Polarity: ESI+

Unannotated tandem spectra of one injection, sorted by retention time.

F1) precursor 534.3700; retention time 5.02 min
107.0817, 33 | 131.0982, 35 | 137.0741, 457 | 147.0535, 68
147.0652, 31 | 194.0461, 41 | 245.0466, 32 | 246.1435, 30
248.1090, 36 | 258.8083, 65 | 266.1210, 41 | 290.1236, 66
308.1276, 263 | 309.1326, 74 | 309.3148, 90 | 340.7873, 36
392.2819, 82 | 394.2930, 40 | 420.2915, 58 | 466.7707, 61
474.8237, 53 | 534.3636, 999

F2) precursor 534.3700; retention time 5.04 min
106.0147, 34 | 113.0657, 29 | 121.0682, 33 | 123.1217, 37
137.0738, 376 | 207.0931, 33 | 210.1591, 46 | 218.9303, 29
234.1187, 96 | 266.1250, 108 | 280.2401, 42 | 290.1248, 83
308.1197, 37 | 308.1420, 61 | 314.8081, 38 | 340.3187, 97
434.4415, 31 | 474.8168, 37 | 476.8381, 46 | 492.7386, 42
515.3912, 31 | 534.3715, 999

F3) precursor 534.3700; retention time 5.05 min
116.0355, 56 | 123.0445, 52 | 124.0779, 109 | 137.0753, 783
152.0360, 103 | 162.1275, 66 | 209.0595, 58 | 212.1099, 56
216.9365, 62 | 235.0979, 101 | 308.1321, 228 | 325.2000, 85
346.7978, 197 | 357.3307, 175 | 368.3441, 101 | 457.7922, 54
474.8124, 95 | 474.8315, 92 | 474.8423, 56 | 493.3271, 77
516.2372, 56 | 534.3694, 999

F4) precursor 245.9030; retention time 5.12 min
56.0488, 52 | 71.0816, 56 | 83.0673, 256 | 107.0603, 113
117.0738, 56 | 124.0928, 999 | 127.1003, 59 | 132.9068, 195
138.9723, 52 | 144.9110, 68 | 147.1229, 75 | 148.0908, 113
149.9174, 148 | 150.9670, 80 | 165.1191, 54

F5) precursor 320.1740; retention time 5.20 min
79.0607, 164 | 80.0596, 78 | 91.0578, 236 | 103.0607, 323
105.0787, 208 | 128.0680, 124 | 131.0864, 159 | 141.0752, 202
156.0931, 250 | 157.0915, 336 | 168.0841, 76 | 170.1040, 729
171.1093, 999 | 172.1181, 173 | 181.0948, 71 | 182.1088, 102
183.1104, 78 | 184.1187, 151 | 228.1112, 67 | 259.1369, 68
274.1718, 98 | 320.1751, 102

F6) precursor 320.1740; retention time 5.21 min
77.0446, 53 | 91.0608, 113 | 103.0578, 236 | 106.0780, 65
107.0503, 63 | 115.0571, 43 | 131.0577, 43 | 153.0763, 62
156.0846, 132 | 168.0889, 115 | 169.0981, 159 | 170.1023, 999
171.1112, 458 | 172.1048, 102 | 172.1201, 162 | 182.1006, 142
184.1182, 200 | 185.1208, 42 | 211.1067, 66 | 223.0342, 45
228.1140, 104 | 274.1680, 45

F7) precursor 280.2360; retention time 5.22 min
78.0548, 113 | 91.0583, 118 | 109.0863, 99 | 132.9073, 181
133.1034, 127 | 133.9123, 104 | 134.9043, 212 | 134.9199, 113
135.9114, 194 | 136.0537, 136 | 140.9655, 167 | 145.0751, 113
149.9043, 158 | 150.9240, 244 | 151.9108, 181 | 152.9287, 118
180.9311, 466 | 190.1301, 113 | 198.9397, 999 | 206.9278, 149
216.9420, 118 | 236.2370, 113

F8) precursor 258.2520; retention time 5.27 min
128.9146, 42 | 156.0990, 42 | 162.0125, 45 | 169.0703, 52
170.1135, 43 | 181.0113, 49 | 192.1450, 49 | 200.9314, 81
206.0374, 49 | 212.2441, 376 | 213.2396, 87 | 230.2558, 999
231.2511, 83 | 231.2622, 81 | 240.2406, 393 | 241.2518, 42

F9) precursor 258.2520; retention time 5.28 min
69.0735, 53 | 71.0895, 190 | 72.0485, 999 | 72.0856, 34
74.0651, 35 | 83.0908, 73 | 85.1086, 150 | 93.0781, 34
98.9706, 33 | 120.9539, 45 | 121.1102, 41 | 147.0795, 54
152.0748, 32 | 161.1515, 39 | 162.9958, 33 | 173.0891, 41
181.9196, 37 | 206.1260, 33 | 212.2447, 500 | 230.2590, 570
231.2562, 44 | 240.2366, 307

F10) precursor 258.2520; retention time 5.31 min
81.0553, 49 | 136.9383, 49 | 137.9660, 43 | 141.1115, 56
182.9976, 58 | 184.2088, 47 | 187.1024, 58 | 200.1123, 52
212.2433, 381 | 217.9457, 74 | 230.2565, 999 | 231.2567, 309
240.2449, 673 | 241.2370, 43 | 242.2492, 52

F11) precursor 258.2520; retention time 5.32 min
57.0742, 73 | 62.0630, 84 | 71.0895, 78 | 72.0493, 999
73.0561, 37 | 86.0635, 45 | 115.0601, 51 | 138.9560, 45
158.1618, 39 | 160.1176, 70 | 165.8748, 39 | 180.9274, 51
200.9397, 39 | 212.2436, 262 | 214.2528, 42 | 223.0552, 40
225.2654, 76 | 230.2531, 645 | 231.2590, 154 | 240.2429, 366
241.2521, 118 | 246.1220, 40

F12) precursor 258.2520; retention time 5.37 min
71.0899, 209 | 72.0478, 796 | 73.0428, 106 | 74.0650, 55
85.1041, 51 | 90.0614, 116 | 129.0873, 51 | 147.0780, 53
153.0872, 61 | 155.9854, 57 | 170.0751, 55 | 176.9420, 63
182.9133, 51 | 188.1074, 110 | 198.9410, 61 | 204.1417, 112
212.2434, 260 | 213.1736, 57 | 230.2504, 999 | 231.2693, 76
240.2409, 465 | 241.2377, 51

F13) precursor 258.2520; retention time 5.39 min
57.0790, 60 | 62.0610, 218 | 71.0905, 278 | 72.0477, 481
82.0550, 73 | 85.1064, 47 | 91.0602, 48 | 95.0991, 69
113.0414, 45 | 135.1172, 73 | 145.0778, 52 | 180.1017, 47
199.9355, 82 | 204.1493, 84 | 212.2433, 350 | 213.2407, 50
213.2641, 95 | 219.9391, 89 | 230.2555, 999 | 231.2560, 201
231.2774, 73 | 240.2422, 263

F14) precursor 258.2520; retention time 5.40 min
69.0721, 150 | 71.0897, 117 | 72.0494, 999 | 85.1071, 150
120.9594, 64 | 128.0635, 55 | 129.1530, 60 | 134.9401, 57
144.0863, 57 | 156.9640, 117 | 158.9627, 141 | 170.8960, 62
184.0280, 57 | 198.9390, 55 | 200.9321, 107 | 210.1429, 57
212.2451, 803 | 230.2561, 713 | 230.9277, 67 | 234.0616, 55
240.2413, 494 | 241.2425, 110

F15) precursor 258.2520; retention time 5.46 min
62.0672, 87 | 71.0898, 163 | 72.0486, 999 | 83.0861, 81
85.1033, 84 | 85.1210, 45 | 121.0959, 48 | 128.0703, 70
138.9580, 84 | 141.0761, 91 | 144.0071, 50 | 170.0160, 50
180.9306, 125 | 184.2099, 84 | 200.9326, 82 | 212.2448, 406
213.2513, 46 | 230.2551, 941 | 231.2676, 75 | 232.1470, 48
240.2458, 249 | 241.2472, 105

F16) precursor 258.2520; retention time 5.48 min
57.0803, 76 | 62.0660, 97 | 72.0494, 926 | 85.1048, 301
86.0633, 76 | 113.9721, 85 | 140.0498, 73 | 145.1116, 88
150.9315, 79 | 151.0761, 264 | 173.0927, 79 | 198.9505, 76
199.9398, 76 | 200.9379, 79 | 212.0241, 91 | 212.2437, 580
212.2699, 82 | 214.2476, 73 | 230.2541, 999 | 231.2627, 255
240.2406, 340 | 241.2555, 109

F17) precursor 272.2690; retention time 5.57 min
72.0895, 48 | 85.1025, 29 | 86.0663, 54 | 87.0491, 146
104.0693, 24 | 114.0505, 48 | 132.9069, 40 | 143.0957, 49
145.0703, 26 | 147.9201, 49 | 148.9288, 44 | 169.9228, 72
179.1172, 29 | 190.0677, 24 | 212.2444, 409 | 213.2471, 35
230.2543, 999 | 231.2499, 42 | 231.2701, 91 | 235.1867, 29
254.2700, 26 | 255.2689, 42

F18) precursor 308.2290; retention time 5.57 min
192.8781, 25 | 207.8863, 32 | 208.8764, 10 | 209.8815, 999
210.8873, 150 | 211.8863, 50 | 225.9005, 24 | 227.8926, 281
228.8946, 37 | 228.9071, 11 | 237.1573, 10 | 245.8927, 50
245.9115, 26 | 250.9118, 16 | 268.9124, 13 | 268.9260, 13

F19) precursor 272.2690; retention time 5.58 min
71.0925, 32 | 86.0636, 83 | 87.0483, 200 | 102.0606, 40
115.0614, 30 | 130.0648, 49 | 131.9265, 35 | 147.9174, 51
150.8689, 35 | 165.9342, 51 | 173.0271, 33 | 179.1165, 68
193.9318, 56 | 198.9384, 44 | 212.0266, 52 | 212.2437, 190
213.2412, 38 | 230.2568, 999 | 231.2596, 171 | 235.1682, 45
240.0230, 44 | 254.2546, 33

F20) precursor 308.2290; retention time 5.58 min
191.8678, 15 | 192.8799, 44 | 193.8818, 16 | 207.8807, 11
208.8820, 12 | 209.8813, 999 | 210.8839, 179 | 211.8815, 55
218.2143, 14 | 227.8913, 216 | 228.8909, 38 | 245.9025, 26
250.9052, 41 | 251.0853, 17 | 251.9132, 18 | 252.8862, 11
268.9204, 21

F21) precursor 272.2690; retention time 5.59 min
71.0892, 15 | 85.1065, 30 | 86.0691, 45 | 87.0446, 102
102.0358, 14 | 131.9257, 34 | 133.0539, 14 | 140.0606, 14
146.0349, 15 | 155.8126, 16 | 170.0656, 18 | 180.8384, 14
212.2449, 371 | 213.2553, 30 | 216.0945, 22 | 219.1539, 20
229.8574, 23 | 230.2564, 999 | 231.2565, 220 | 254.2546, 43
264.7864, 22 | 265.8044, 17

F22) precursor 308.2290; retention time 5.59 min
85.0327, 11 | 142.0818, 20 | 192.8854, 28 | 198.9306, 11
207.8829, 39 | 208.8899, 19 | 209.8814, 999 | 210.8875, 102
211.8810, 41 | 225.9037, 29 | 227.8908, 332 | 228.9016, 47
243.9025, 30 | 245.9054, 57 | 246.9046, 16 | 248.9074, 11
250.9105, 74 | 268.9207, 18

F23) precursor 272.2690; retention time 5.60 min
62.0648, 20 | 71.0882, 41 | 83.0953, 15 | 85.1045, 32
86.0657, 94 | 87.0495, 115 | 102.0557, 13 | 123.0974, 11
124.0859, 20 | 145.0130, 12 | 150.9312, 14 | 166.0831, 22
167.0931, 17 | 179.1082, 15 | 212.0217, 38 | 212.2444, 384
213.2535, 20 | 230.2573, 999 | 231.2329, 12 | 231.2585, 120
254.2566, 48 | 255.2651, 16

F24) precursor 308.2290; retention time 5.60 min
114.0585, 10 | 119.0919, 22 | 128.0643, 10 | 149.9116, 11
192.8817, 13 | 194.8734, 10 | 207.8836, 67 | 208.8815, 16
209.8810, 999 | 209.9956, 12 | 210.8852, 136 | 211.8793, 49
227.8908, 310 | 228.8961, 54 | 245.8998, 46 | 246.8910, 13
246.9118, 17 | 250.8933, 34 | 250.9095, 58 | 252.9136, 16
268.9251, 21

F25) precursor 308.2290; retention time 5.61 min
86.0666, 11 | 192.8795, 27 | 207.8821, 18 | 209.8815, 999
210.8852, 150 | 211.8777, 23 | 216.9458, 14 | 218.1735, 12
225.8986, 32 | 226.9480, 12 | 227.8921, 254 | 228.8957, 44
230.9799, 14 | 245.9033, 29 | 246.9073, 17 | 250.9067, 35
285.0039, 10

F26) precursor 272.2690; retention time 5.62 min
62.0641, 34 | 69.0736, 11 | 72.0834, 11 | 85.1085, 47
86.0664, 33 | 87.0497, 54 | 92.9649, 12 | 98.9668, 11
114.0551, 15 | 130.9132, 22 | 145.1049, 11 | 146.9301, 13
151.9164, 16 | 183.0667, 12 | 212.2457, 330 | 213.2490, 36
230.2570, 999 | 231.2582, 180 | 240.0259, 33 | 254.2649, 53
255.2668, 13 | 268.8651, 13

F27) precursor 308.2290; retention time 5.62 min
192.8736, 10 | 207.8821, 45 | 207.8947, 13 | 208.8949, 10
209.8814, 999 | 210.8850, 164 | 211.8788, 36 | 227.8934, 235
228.8939, 59 | 229.8897, 10 | 233.9388, 11 | 245.9050, 24
250.9135, 36 | 268.9194, 27 | 272.9318, 10

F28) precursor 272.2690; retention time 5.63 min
71.0903, 51 | 83.0894, 20 | 85.1043, 57 | 86.0645, 28
87.0496, 106 | 88.0507, 25 | 105.0742, 16 | 113.0456, 33
120.0839, 17 | 130.9098, 16 | 131.9226, 31 | 140.0558, 41
149.9301, 37 | 150.9137, 26 | 161.0128, 27 | 172.0251, 43
185.0392, 20 | 210.2254, 16 | 212.2476, 210 | 213.2444, 21
230.2578, 999 | 231.2628, 137

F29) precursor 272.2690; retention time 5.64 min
57.0741, 21 | 71.0883, 34 | 85.1034, 54 | 86.0608, 32
86.0710, 64 | 87.0470, 29 | 87.0537, 31 | 87.0596, 21
95.0931, 20 | 122.0660, 19 | 130.0380, 17 | 146.0734, 15
147.1191, 16 | 153.8844, 17 | 166.9320, 15 | 184.1045, 17
212.2475, 264 | 213.2458, 39 | 230.2573, 999 | 231.2621, 104
254.2674, 63 | 261.0572, 17

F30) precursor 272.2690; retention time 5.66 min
71.0919, 39 | 86.0638, 125 | 87.0403, 104 | 87.0509, 91
97.9400, 32 | 123.0961, 30 | 130.9124, 35 | 132.9467, 41
141.0734, 32 | 149.0776, 29 | 165.2017, 30 | 165.9355, 30
174.0449, 30 | 179.1097, 32 | 184.0245, 35 | 186.2307, 36
189.1333, 29 | 202.0357, 32 | 212.2455, 355 | 213.2491, 65
230.2556, 999 | 231.2631, 128

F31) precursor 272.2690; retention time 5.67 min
62.0657, 46 | 71.0934, 60 | 85.1030, 130 | 86.0618, 139
87.0488, 122 | 125.0112, 79 | 130.9067, 50 | 133.9090, 50
148.9264, 45 | 159.0249, 43 | 165.9268, 84 | 170.9218, 65
172.0341, 43 | 174.0398, 60 | 179.1195, 43 | 184.0301, 53
212.2444, 332 | 230.0620, 46 | 230.2578, 999 | 231.2549, 170
240.0179, 93 | 254.2542, 84

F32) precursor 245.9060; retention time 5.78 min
66.0385, 63 | 81.0748, 63 | 83.0626, 103 | 96.0882, 70
124.0919, 999 | 125.0896, 65 | 130.0806, 63 | 132.0520, 81
140.9195, 55 | 143.0908, 81 | 147.9213, 55 | 148.0916, 73
149.9118, 189 | 158.1192, 350 | 165.0737, 63 | 166.9670, 116
167.9204, 55 | 190.0912, 58 | 205.1065, 73 | 220.0690, 81

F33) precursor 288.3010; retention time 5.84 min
56.0554, 161 | 70.0695, 387 | 74.0651, 200 | 84.0884, 142
88.0786, 148 | 88.0973, 148 | 97.1047, 142 | 106.0926, 999
115.0520, 348 | 129.0653, 180 | 132.0919, 148 | 155.0934, 161
160.1114, 367 | 181.0135, 148 | 198.1359, 155 | 198.2314, 502
223.8467, 251 | 235.8046, 251 | 288.3028, 535

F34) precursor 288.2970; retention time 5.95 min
72.0929, 41 | 74.0606, 71 | 77.0421, 59 | 88.0804, 111
89.0832, 39 | 98.0707, 39 | 106.0912, 999 | 106.1174, 62
108.0600, 39 | 109.9912, 41 | 120.0544, 43 | 140.9462, 193
199.9249, 43 | 210.8820, 39 | 230.1495, 39 | 288.2971, 41

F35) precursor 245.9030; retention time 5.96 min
83.0672, 52 | 91.0578, 52 | 107.0719, 112 | 120.0852, 50
122.0106, 59 | 124.0908, 999 | 126.9190, 50 | 130.9208, 103
132.9076, 171 | 147.9141, 121 | 148.0905, 50 | 149.9154, 110
161.1100, 62 | 163.1416, 52 | 165.1227, 55 | 165.9283, 68
167.9295, 162 | 168.0969, 71 | 174.1168, 80 | 176.1378, 59
182.0994, 71

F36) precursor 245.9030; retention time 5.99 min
79.0604, 41 | 102.9477, 43 | 107.0638, 90 | 109.1111, 43
124.0921, 999 | 125.0923, 95 | 126.0971, 47 | 132.9005, 69
132.9094, 92 | 132.9146, 47 | 147.9064, 41 | 148.0910, 198
148.9592, 56 | 149.9117, 370 | 154.0787, 45 | 157.0683, 45
168.9433, 67 | 173.1285, 43 | 182.9745, 94 | 190.9233, 51

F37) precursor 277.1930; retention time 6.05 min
123.0507, 54 | 128.0663, 78 | 132.9118, 523 | 133.9165, 999
134.9184, 137 | 135.9118, 50 | 145.1024, 76 | 149.9131, 458
150.9156, 179 | 163.0887, 63 | 167.9239, 407 | 168.9366, 52
169.9338, 82 | 170.9215, 53 | 179.1152, 317 | 180.1146, 73
189.0907, 56 | 198.9327, 84 | 217.1647, 52 | 218.9239, 84
219.1458, 100 | 235.1760, 225

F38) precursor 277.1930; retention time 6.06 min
91.0573, 125 | 105.0782, 150 | 117.0784, 121 | 123.0499, 250
131.0913, 158 | 132.9081, 533 | 133.9178, 960 | 147.1055, 136
149.9137, 529 | 150.9221, 380 | 151.9278, 159 | 163.0770, 184
167.9230, 255 | 168.9292, 169 | 177.1300, 96 | 179.1133, 999
180.1168, 172 | 189.1301, 134 | 217.1729, 122 | 219.1482, 186
235.1789, 535 | 236.1804, 302

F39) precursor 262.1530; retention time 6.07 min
91.0562, 26 | 106.0463, 27 | 117.0740, 27 | 117.1556, 27
144.0899, 30 | 145.0952, 38 | 145.1075, 33 | 146.0638, 52
160.0851, 25 | 160.1128, 76 | 186.0981, 209 | 187.1042, 68
188.1100, 89 | 202.1329, 38 | 203.1390, 234 | 204.1409, 80
206.0892, 24 | 232.1054, 210 | 246.1216, 999 | 247.1274, 365
248.1300, 87 | 262.1545, 290

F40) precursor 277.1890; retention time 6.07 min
95.0907, 105 | 105.0748, 117 | 107.0495, 111 | 107.0652, 180
123.0508, 223 | 129.0748, 189 | 131.0871, 111 | 132.9104, 374
133.9169, 593 | 134.9141, 94 | 149.9129, 557 | 150.9186, 386
151.9138, 118 | 151.9268, 299 | 163.0807, 98 | 167.9262, 338
179.1126, 999 | 180.1179, 151 | 195.9221, 102 | 201.0542, 137
217.1714, 140 | 235.1758, 908

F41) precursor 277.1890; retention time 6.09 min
119.0927, 111 | 123.0504, 68 | 132.9091, 608 | 132.9256, 115
133.1086, 68 | 133.9166, 758 | 134.9171, 80 | 146.0756, 59
149.9129, 345 | 149.9229, 100 | 150.9192, 128 | 151.9294, 139
159.0825, 93 | 163.0836, 106 | 167.9238, 221 | 179.0509, 62
179.1124, 830 | 198.9371, 98 | 202.0561, 93 | 219.1405, 280
235.1779, 999 | 236.1763, 158

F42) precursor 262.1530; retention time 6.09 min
93.0731, 42 | 115.0596, 34 | 118.0699, 34 | 119.0900, 49
145.0729, 106 | 146.1047, 37 | 147.0665, 78 | 172.0858, 50
186.0975, 196 | 187.1073, 231 | 188.1153, 35 | 203.1372, 153
204.1372, 34 | 205.0708, 39 | 206.0894, 63 | 208.2177, 40
232.1080, 259 | 246.1201, 999 | 247.1279, 693 | 248.1326, 41
248.1938, 45 | 262.1526, 621

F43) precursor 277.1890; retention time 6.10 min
91.0600, 71 | 95.0540, 161 | 115.0633, 68 | 123.0472, 133
131.0914, 132 | 132.9096, 430 | 133.9166, 573 | 135.0891, 85
135.9105, 128 | 136.1246, 52 | 149.9138, 375 | 150.9211, 264
151.9292, 175 | 167.9258, 222 | 167.9387, 60 | 168.9290, 117
179.1129, 949 | 189.1274, 87 | 217.1667, 54 | 219.1446, 143
235.1764, 999 | 236.1811, 136

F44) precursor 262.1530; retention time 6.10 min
115.0632, 30 | 119.0885, 36 | 133.9173, 40 | 144.0889, 53
145.0675, 37 | 145.0932, 32 | 146.0645, 43 | 172.0791, 90
186.0905, 48 | 186.1008, 64 | 186.1084, 31 | 187.1026, 203
188.1159, 48 | 200.1140, 37 | 202.1328, 71 | 203.1384, 183
205.0792, 58 | 206.0900, 31 | 232.1054, 178 | 246.1221, 999
247.1251, 381 | 262.1518, 252

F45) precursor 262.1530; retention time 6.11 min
74.0503, 28 | 91.0610, 50 | 103.0618, 22 | 115.0596, 30
117.0734, 40 | 144.0879, 41 | 146.0998, 43 | 163.0795, 25
179.0877, 28 | 186.0981, 104 | 187.1085, 95 | 188.1129, 71
202.1349, 54 | 203.1361, 99 | 206.0843, 34 | 231.0973, 30
232.0999, 80 | 233.1213, 42 | 246.1214, 999 | 247.1264, 431
248.1333, 72 | 262.1557, 308

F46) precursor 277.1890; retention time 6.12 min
92.0649, 85 | 123.0484, 276 | 129.0713, 71 | 132.9081, 596
133.0219, 69 | 133.9196, 510 | 149.9143, 999 | 150.9177, 391
151.9285, 215 | 159.1074, 100 | 159.1212, 77 | 160.1239, 78
167.9236, 312 | 168.9319, 75 | 179.1143, 341 | 180.9176, 128
186.1314, 63 | 198.9497, 66 | 201.0526, 71 | 219.9206, 66
235.1781, 350 | 236.1736, 89

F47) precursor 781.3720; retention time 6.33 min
184.0799, 33 | 236.1154, 31 | 236.9392, 31 | 252.1039, 31
262.0657, 139 | 263.0569, 33 | 272.1601, 30 | 286.1371, 39
307.2733, 35 | 316.1971, 30 | 374.1902, 27 | 517.7525, 29
521.0739, 42 | 606.6980, 46 | 608.3722, 56 | 634.3793, 33
642.2752, 38 | 649.2978, 28 | 664.3018, 47 | 679.0577, 30
766.3995, 29 | 781.3760, 999

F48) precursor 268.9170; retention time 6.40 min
67.0596, 29 | 70.0657, 119 | 71.0887, 61 | 81.0737, 140
88.0787, 999 | 91.0558, 29 | 95.0882, 46 | 105.0772, 32
109.1086, 32 | 120.0939, 108 | 138.9619, 32 | 147.0875, 37
169.1028, 32 | 170.9380, 29 | 196.0117, 29 | 225.1646, 30
228.2494, 38 | 234.9596, 49 | 252.0449, 52 | 256.1286, 40

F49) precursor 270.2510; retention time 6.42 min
57.0744, 47 | 67.0586, 46 | 70.0714, 43 | 71.0937, 44
77.0401, 44 | 79.0536, 38 | 81.0795, 44 | 85.1083, 36
88.0806, 999 | 89.0873, 103 | 95.0858, 63 | 95.0956, 43
107.9367, 41 | 119.0536, 36 | 120.9553, 41 | 132.9056, 35
147.0813, 106 | 148.0974, 109 | 171.1559, 35 | 177.0678, 35
209.0695, 77 | 240.1056, 38

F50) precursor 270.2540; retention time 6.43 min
70.0663, 123 | 88.0792, 999 | 91.0559, 57 | 95.0850, 57
101.0278, 64 | 109.1063, 59 | 144.0805, 72 | 150.0759, 57
156.1115, 101 | 157.0649, 72 | 165.0701, 54 | 169.0875, 57
170.0164, 64 | 172.0171, 57 | 172.0866, 89 | 180.0940, 54
199.1306, 69 | 244.3053, 141

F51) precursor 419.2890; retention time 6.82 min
97.0330, 54 | 107.0543, 149 | 111.0826, 56 | 124.1041, 56
130.0953, 105 | 142.0678, 68 | 143.9767, 88 | 149.0260, 93
155.0787, 133 | 157.0692, 65 | 171.0710, 58 | 200.1611, 72
267.0509, 140 | 281.8681, 123 | 306.2918, 79 | 313.8940, 65
333.1682, 126 | 333.1919, 54 | 334.1945, 70 | 336.3547, 70
375.3018, 63 | 419.2903, 999

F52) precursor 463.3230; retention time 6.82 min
77.0409, 553 | 91.0591, 487 | 93.0781, 401 | 95.0904, 999
105.0767, 964 | 129.0733, 364 | 131.0923, 404 | 133.0979, 433
135.0836, 350 | 145.1063, 494 | 147.1216, 523 | 156.0993, 493
157.1062, 436 | 159.1183, 703 | 161.0986, 415 | 169.1034, 382
171.1260, 732 | 195.1211, 443 | 199.0983, 480 | 237.1724, 361
337.1690, 364 | 345.8294, 371

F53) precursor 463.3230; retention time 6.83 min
91.0593, 999 | 93.0736, 280 | 95.0896, 489 | 105.0753, 824
107.0908, 352 | 117.0793, 300 | 119.0921, 360 | 127.0394, 420
129.0703, 254 | 131.0882, 418 | 143.0933, 400 | 145.1067, 346
155.1000, 266 | 169.1084, 632 | 171.1169, 437 | 173.1384, 492
185.1403, 397 | 197.1394, 326 | 199.1459, 297 | 203.1056, 272
347.8332, 435 | 365.8488, 275

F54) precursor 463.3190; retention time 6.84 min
91.0576, 999 | 93.0708, 388 | 105.0751, 749 | 107.0898, 551
117.0754, 702 | 125.0625, 460 | 131.0941, 317 | 133.1087, 526
143.0868, 610 | 145.1113, 498 | 146.1081, 377 | 153.0738, 404
155.0917, 388 | 157.1074, 662 | 165.0783, 464 | 171.1237, 531
183.1191, 420 | 185.1341, 412 | 211.1585, 654 | 221.1400, 333
337.1707, 377 | 347.8279, 488

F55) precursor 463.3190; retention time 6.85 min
91.0589, 142 | 93.0738, 87 | 95.0917, 108 | 97.0696, 125
105.0746, 228 | 111.0465, 74 | 115.0613, 150 | 119.0911, 100
131.0901, 116 | 133.1056, 115 | 143.0934, 73 | 145.1093, 154
155.0881, 77 | 167.0872, 141 | 171.1226, 113 | 181.1037, 89
183.1201, 88 | 186.0997, 72 | 197.1386, 109 | 225.1648, 85
377.2060, 173 | 463.3179, 999

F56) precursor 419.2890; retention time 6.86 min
83.0173, 37 | 91.0563, 98 | 137.0721, 46 | 142.0649, 129
143.0757, 58 | 155.0739, 61 | 167.0850, 79 | 169.1284, 52
171.0782, 42 | 181.1082, 76 | 184.9579, 67 | 201.0450, 42
201.1555, 105 | 249.0083, 36 | 251.1880, 40 | 256.0347, 46
279.2238, 40 | 293.1425, 103 | 348.1966, 40 | 374.3138, 181
376.3441, 43 | 419.2907, 999

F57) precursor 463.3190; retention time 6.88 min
91.0575, 72 | 93.0705, 114 | 95.0882, 36 | 105.0771, 85
117.0767, 127 | 119.0911, 62 | 129.0745, 45 | 131.0902, 58
133.1080, 68 | 141.0790, 39 | 143.0814, 72 | 145.1049, 127
147.0855, 49 | 157.1101, 38 | 159.1181, 39 | 183.1257, 53
195.1255, 110 | 199.1501, 67 | 215.1013, 42 | 377.2004, 42
378.2122, 43 | 463.3155, 999

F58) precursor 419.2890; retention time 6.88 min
91.0582, 316 | 105.0732, 35 | 112.0550, 33 | 127.0428, 19
155.0721, 53 | 156.0787, 18 | 171.0665, 34 | 172.0653, 144
173.0803, 22 | 184.0800, 18 | 212.1194, 31 | 247.1041, 22
256.0188, 32 | 256.0296, 28 | 256.0386, 34 | 293.1503, 60
333.1666, 18 | 333.1851, 35 | 334.2569, 27 | 374.3288, 39
376.3344, 16 | 419.2871, 999

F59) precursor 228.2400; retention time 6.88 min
100.0798, 84 | 100.9627, 84 | 102.9596, 45 | 116.1113, 307
117.0687, 118 | 129.0735, 59 | 130.1260, 95 | 144.1461, 52
149.0874, 39 | 156.9639, 52 | 157.0785, 43 | 157.1001, 88
160.1712, 39 | 173.1049, 46 | 183.1015, 39 | 196.1039, 45
200.2073, 54 | 228.2413, 999

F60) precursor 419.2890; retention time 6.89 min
91.0585, 293 | 92.0612, 44 | 105.0735, 33 | 112.0602, 41
142.0683, 59 | 155.0732, 34 | 159.1202, 25 | 181.1077, 36
199.0988, 24 | 226.1710, 46 | 277.0187, 37 | 293.1486, 93
295.1538, 49 | 298.1897, 29 | 307.1507, 75 | 316.8741, 39
333.1727, 64 | 347.1836, 25 | 376.3084, 40 | 381.0697, 23
382.0549, 42 | 419.2884, 999
